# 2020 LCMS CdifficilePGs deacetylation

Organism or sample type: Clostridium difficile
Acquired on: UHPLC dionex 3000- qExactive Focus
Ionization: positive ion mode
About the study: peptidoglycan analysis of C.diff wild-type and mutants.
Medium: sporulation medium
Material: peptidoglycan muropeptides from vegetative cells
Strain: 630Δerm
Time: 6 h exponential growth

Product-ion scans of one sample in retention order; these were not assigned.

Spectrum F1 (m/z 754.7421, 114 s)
<x>638.755 620.744 540.778 558.789 602.732 640.755 622.744 142.948 639.756 558.707 621.747</x>
<rel>999 818 596 459 439 71 55 50 50 23 22</rel>

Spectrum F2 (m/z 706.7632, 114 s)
<x>492.800 412.834 510.810 430.845 474.788 394.822 494.809 270.894</x>
<rel>999 326 204 79 77 65 48 32</rel>

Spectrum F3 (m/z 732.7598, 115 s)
<x>518.796 598.762 536.807 520.801 616.772 580.751 519.803</x>
<rel>999 440 227 52 51 44 23</rel>

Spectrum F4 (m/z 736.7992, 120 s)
<x>540.846 558.856 638.823 656.834 541.853 559.860 542.846 560.858 640.825 639.825 452.893 557.858 657.838 620.808</x>
<rel>999 860 657 211 68 61 54 51 49 47 39 38 22 20</rel>

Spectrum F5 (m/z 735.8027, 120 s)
<x>540.846 558.857 638.822 539.849 557.860 637.826 656.832 655.838 452.893 559.860 541.852 639.825 620.813 451.895</x>
<rel>999 814 802 653 591 554 203 140 66 51 49 45 41 22</rel>

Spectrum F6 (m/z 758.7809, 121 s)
<x>562.828 580.839 662.827 563.831 660.800 678.809 564.831</x>
<rel>999 161 137 71 63 42 41</rel>

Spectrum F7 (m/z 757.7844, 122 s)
<x>562.828 561.831 580.838 579.844 660.803 563.834 659.803 678.813 120.967 677.818</x>
<rel>999 703 138 103 64 38 36 36 34 30</rel>

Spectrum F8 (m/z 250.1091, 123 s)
<x>232.099 208.099 250.109 214.088 233.102 190.088 60.045 172.077 155.051 154.067 143.051 209.102 98.984 110.060 234.103 215.091</x>
<rel>999 277 205 163 135 98 47 40 36 31 31 29 29 28 25 21</rel>

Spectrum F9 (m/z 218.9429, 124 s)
<x>120.966 205.159 172.952 193.159 154.942 175.148 111.080 200.947 165.091 153.091 136.931 57.071 121.065 203.143</x>
<rel>999 141 108 104 96 78 71 69 56 50 41 41 31 29</rel>

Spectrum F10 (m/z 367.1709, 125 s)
<x>332.153 350.164 302.142 290.142 270.934 314.143 284.132 189.095 252.919 188.092 333.155 120.966 270.893 206.102 207.106 206.122 260.131 351.166 303.144 205.118 272.130 289.139 291.145 256.137 269.940 301.139 162.076 163.080</x>
<rel>999 557 508 428 412 300 279 253 241 229 219 217 169 165 164 160 150 139 129 125 85 84 55 53 53 50 44 41</rel>

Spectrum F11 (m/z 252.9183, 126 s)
<x>236.941 252.918 172.952 154.942 234.908 136.931 98.985 190.963 83.086 218.930 188.071 197.117 229.928</x>
<rel>999 896 391 334 169 137 125 84 50 40 40 22 21</rel>

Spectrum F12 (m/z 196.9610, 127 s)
<x>98.985 74.097 179.990 100.076 111.117</x>
<rel>999 85 49 32 27</rel>

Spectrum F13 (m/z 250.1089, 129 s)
<x>232.099 208.099 250.109 214.088 233.102 190.088 98.985 60.045 155.051 172.077 154.067 143.051 234.101 209.101 110.060</x>
<rel>999 261 205 167 135 99 92 48 34 33 29 28 25 24 23</rel>

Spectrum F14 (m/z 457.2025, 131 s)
<x>254.123 255.127 138.055 126.055 457.203 168.066 186.076 182.102 204.087 236.113 360.036 262.907 144.066 342.025 256.128 361.160 146.081</x>
<rel>999 142 127 126 90 68 62 53 51 50 40 30 28 28 26 26 21</rel>

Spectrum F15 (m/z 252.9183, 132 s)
<x>252.918 236.941 172.952 154.942 234.908 136.931 98.985 190.962 197.117 57.071 229.928 69.070 83.086 188.070 218.930 206.081</x>
<rel>999 824 439 379 186 173 141 89 50 40 36 34 34 22 20 19</rel>

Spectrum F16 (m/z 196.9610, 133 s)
<x>98.985 74.097 179.991 100.076 69.071 111.117</x>
<rel>999 147 48 46 32 30</rel>

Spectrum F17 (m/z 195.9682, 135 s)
<x>98.985 172.952 154.942 136.931 190.963 179.991</x>
<rel>999 198 155 58 40 37</rel>

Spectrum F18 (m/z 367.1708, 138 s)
<x>206.102 188.092 367.171 162.076 252.919 331.150 207.106 270.894 301.140 270.930 349.160 283.129 189.095 81.034 313.137 205.118 60.045 147.065 308.133 289.140 268.890 247.130 332.153 350.894 180.087 146.081 234.911 111.044</x>
<rel>999 960 701 551 318 251 179 154 152 143 137 125 92 91 78 44 43 41 41 40 39 37 34 34 32 31 31 30</rel>

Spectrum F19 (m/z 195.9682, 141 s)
<x>98.985 172.952 154.942 136.931 190.963 179.991 168.065 178.921 195.969</x>
<rel>999 208 171 70 47 38 30 26 21</rel>

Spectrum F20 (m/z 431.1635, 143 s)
<x>252.919 270.929 244.079 332.885 431.164 350.895 234.908 210.073 245.083 254.922 98.984 272.932 154.942</x>
<rel>999 497 362 184 144 124 110 81 51 38 23 21 20</rel>

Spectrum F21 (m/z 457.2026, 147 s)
<x>296.134 254.124 278.123 188.092 297.137 255.126 279.126 236.113 206.103 138.055 189.095 232.118 162.076 60.045 278.152 144.066 262.907 204.086 168.065 244.078 270.077 186.077 170.082 376.889 126.055 360.873 358.880 111.045</x>
<rel>999 779 714 505 175 154 144 115 113 109 92 91 82 43 35 34 32 31 30 30 29 29 27 26 25 25 24 24</rel>

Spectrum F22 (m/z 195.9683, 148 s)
<x>98.985 172.952 154.942 136.931 190.963 168.066 179.991 195.968 178.922 140.071</x>
<rel>999 216 182 76 41 37 28 28 24 21</rel>

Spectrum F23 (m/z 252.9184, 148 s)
<x>252.918 172.952 236.941 154.942 234.908 190.963 98.985 136.931 229.928 188.071 206.081 83.086 197.117 57.071 97.101 69.071 208.984 218.081 95.086</x>
<rel>999 580 361 295 175 150 148 108 43 41 35 31 29 28 24 24 23 13 12</rel>

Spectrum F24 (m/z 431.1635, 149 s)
<x>252.918 270.929 244.079 332.885 431.164 210.074 350.895 234.908 98.985 245.083 254.921 272.933 222.134 138.055 172.952 154.942 136.932</x>
<rel>999 538 398 176 174 156 122 113 41 41 35 26 25 25 24 24 21</rel>

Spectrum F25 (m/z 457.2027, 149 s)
<x>297.137 279.127 296.134 188.092 278.124 189.095 298.140 280.128 362.891 162.077 233.123 361.895 190.096 232.118 206.103 60.045 255.126 111.045 207.107 262.907 362.853 84.045 360.837 163.080 112.047 80.922 128.071 154.951</x>
<rel>999 758 679 534 453 340 268 175 111 90 86 85 81 49 49 49 48 46 46 34 29 28 24 23 21 21 21 21</rel>

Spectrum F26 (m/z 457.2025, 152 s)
<x>296.134 278.123 188.092 297.137 279.127 206.102 162.076 232.118 60.045 189.095 170.081 111.044 129.055 146.081 280.129 298.139 236.112 254.124</x>
<rel>999 762 563 180 145 91 88 83 69 65 46 43 33 24 23 23 22 22</rel>

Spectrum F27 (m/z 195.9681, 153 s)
<x>98.985 172.952 154.942 136.931 190.963 168.065 195.967 150.055 178.922 152.071 140.071 126.055 137.035 179.990</x>
<rel>999 279 229 107 68 41 32 32 27 26 24 24 23 22</rel>

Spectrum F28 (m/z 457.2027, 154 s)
<x>297.137 279.127 296.134 278.123 188.092 189.095 298.139 280.128 206.102 361.894 162.077 60.045 207.106 362.893 233.121 362.854 111.044 170.081 232.119 260.114 237.115 309.952 316.305 296.167 112.048 98.061 144.066 179.813</x>
<rel>999 827 734 570 539 464 290 195 132 109 109 98 93 76 51 42 37 35 31 27 24 24 24 24 23 23 23 22</rel>

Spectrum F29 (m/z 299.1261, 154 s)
<x>187.001 130.939 252.919 270.929 188.997 153.013 188.004 57.071 132.934 243.064 234.908 172.953</x>
<rel>999 599 210 143 113 95 70 61 55 31 24 21</rel>

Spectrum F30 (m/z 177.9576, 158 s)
<x>152.071 108.045 134.060 105.034 106.065 162.091 88.022</x>
<rel>999 624 294 78 46 38 27</rel>

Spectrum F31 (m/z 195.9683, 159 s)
<x>98.985 172.952 154.942 136.931 190.963 168.065 179.990 140.071 195.968 178.922 137.034 150.055 152.071 178.970 122.060 126.055 177.958 180.065</x>
<rel>999 457 375 152 104 79 54 51 43 38 32 31 31 28 24 23 23 22</rel>

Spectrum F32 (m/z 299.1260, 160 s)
<x>187.001 130.939 252.918 270.929 188.997 153.013 57.071 188.004 132.935 243.064</x>
<rel>999 499 221 146 126 99 86 80 34 20</rel>

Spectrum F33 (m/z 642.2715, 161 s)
<x>367.171 138.055 126.055 276.108 331.150 186.076 168.065 301.139 368.174 349.161 144.065 289.139 332.154 313.139 464.843 277.111 188.092 302.144 350.166 84.045 170.081 187.080 139.058 283.127 247.127 492.355 410.793 273.735</x>
<rel>999 635 630 625 553 472 386 360 279 228 151 123 122 119 58 58 52 51 47 44 40 39 37 36 33 32 31 31</rel>

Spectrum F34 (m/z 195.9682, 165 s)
<x>172.952 98.985 190.963 154.941 136.931 195.968 168.065 140.070 137.034 179.991 150.055 152.070 178.921 126.055 122.060 177.957</x>
<rel>999 812 300 296 106 102 88 52 44 44 37 37 30 28 26 22</rel>

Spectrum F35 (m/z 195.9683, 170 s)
<x>172.952 154.942 98.985 136.931 190.963 195.969 168.066 179.991 150.055 178.921 137.035 126.055 152.070 140.070</x>
<rel>999 783 770 360 210 107 88 61 59 51 42 41 41 38</rel>

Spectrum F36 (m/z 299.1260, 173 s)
<x>187.001 130.938 252.919 188.005 188.997 270.929 57.071 153.013 243.063 132.934</x>
<rel>999 463 110 90 88 83 77 76 27 23</rel>

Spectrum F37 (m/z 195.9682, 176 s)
<x>172.952 154.942 98.985 136.931 190.963 195.968 168.065 179.991 177.958 137.034 152.070 140.070 122.060 180.065 178.922 150.055 126.054 170.117 168.101</x>
<rel>999 786 673 352 240 125 81 81 59 55 54 46 44 37 36 35 33 31 20</rel>

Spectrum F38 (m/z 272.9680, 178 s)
<x>174.991 272.968 254.957 193.002 172.952 154.941 156.981 136.931 190.963 236.947 255.960 175.995 256.912 56.966</x>
<rel>999 718 695 599 341 227 220 114 77 66 61 38 29 21</rel>

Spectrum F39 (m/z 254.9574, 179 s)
<x>228.102 182.096 210.091 229.105 174.991 238.980 172.952 176.962 254.955 193.002 154.942 211.095 183.100 98.985 156.981 57.071 215.912 236.942 69.070 192.065 165.070 136.931 238.935 190.963 233.922 71.086</x>
<rel>999 428 385 173 119 79 78 62 61 60 59 57 47 44 35 32 31 31 31 30 28 26 26 21 21 20</rel>

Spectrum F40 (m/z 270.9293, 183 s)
<x>254.957 174.991 252.918 193.002 172.952 270.929 154.942 136.931 156.981 190.963 236.947 234.907 244.095 242.935</x>
<rel>999 684 565 418 414 347 305 156 142 102 76 56 30 24</rel>

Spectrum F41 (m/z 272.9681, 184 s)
<x>174.991 193.002 272.968 254.957 172.952 190.963 154.941 156.980 136.931 255.961 175.995 236.946 211.012 194.005 256.910 256.994 256.961</x>
<rel>999 833 714 644 417 163 123 91 44 43 36 33 30 29 25 24 22</rel>

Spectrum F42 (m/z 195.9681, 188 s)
<x>172.952 98.985 190.963 154.942 168.065 195.968 136.931 150.055 140.071 137.035 152.071 122.060 179.991 178.922 126.055 174.992 193.003 180.065</x>
<rel>999 469 346 251 104 96 82 45 42 42 37 35 33 29 29 29 23 21</rel>

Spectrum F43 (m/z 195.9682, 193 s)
<x>172.952 154.942 98.985 136.931 190.963 195.968 168.065 150.055 137.034 140.071 152.070 179.991 177.958 126.055 150.091 122.060 178.086 180.066 170.117 178.923</x>
<rel>999 808 606 373 251 124 122 79 69 66 60 60 59 49 38 38 24 24 23 22</rel>

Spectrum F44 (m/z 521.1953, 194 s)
<x>521.195 318.116 449.174 450.176 319.119 246.094 451.179</x>
<rel>999 108 100 24 19 16 6</rel>

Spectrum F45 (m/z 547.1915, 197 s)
<x>547.192 475.172 529.183 318.117 344.113 476.174 326.102 530.183 439.151 361.178 369.196 131.995</x>
<rel>999 125 79 42 31 30 29 28 25 8 7 6</rel>

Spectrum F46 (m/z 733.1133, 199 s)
<x>537.160 538.164 465.140 519.149 501.139 466.144 539.166 334.080 352.092 520.156 447.129 411.107 483.138 295.187 289.203</x>
<rel>999 290 173 141 77 40 40 37 37 34 33 28 27 23 21</rel>

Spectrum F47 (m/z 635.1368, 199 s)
<x>537.161 465.140 447.127 538.165 334.081 519.152 501.139 352.092 429.118 411.110 316.072 466.140 502.143 448.133 456.853 483.128 302.056 387.107 280.071 539.173 520.153 150.033 254.304 143.869 237.738 225.803</x>
<rel>999 545 351 319 250 220 203 161 154 139 132 131 75 59 55 54 47 45 44 41 39 35 34 29 29 28</rel>

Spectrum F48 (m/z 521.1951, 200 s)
<x>521.195 318.116 449.174 450.177 246.095 319.120</x>
<rel>999 112 97 20 17 17</rel>

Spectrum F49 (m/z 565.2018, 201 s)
<x>529.182 547.193 548.193 530.183 565.204 549.191 326.102 346.107 318.114 344.112 388.842 226.069 531.182 439.151 475.171 345.112 547.117 406.850 236.071 457.160 529.883 531.412 511.451 228.813 180.203</x>
<rel>999 890 370 278 258 251 233 196 172 168 110 69 60 57 54 51 46 46 44 40 36 35 32 31 30</rel>

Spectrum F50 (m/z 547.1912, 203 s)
<x>547.192 475.171 529.182 318.115 476.174 344.112 439.151 326.102 530.187 477.170 346.110 440.152 345.114 457.160</x>
<rel>999 134 97 46 36 35 34 29 27 17 16 12 8 6</rel>

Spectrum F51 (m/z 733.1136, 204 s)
<x>537.161 538.162 519.150 539.161 465.139 334.081 520.155 501.138 352.090 447.129 123.921 75.014</x>
<rel>999 348 168 101 101 39 39 37 34 33 24 23</rel>
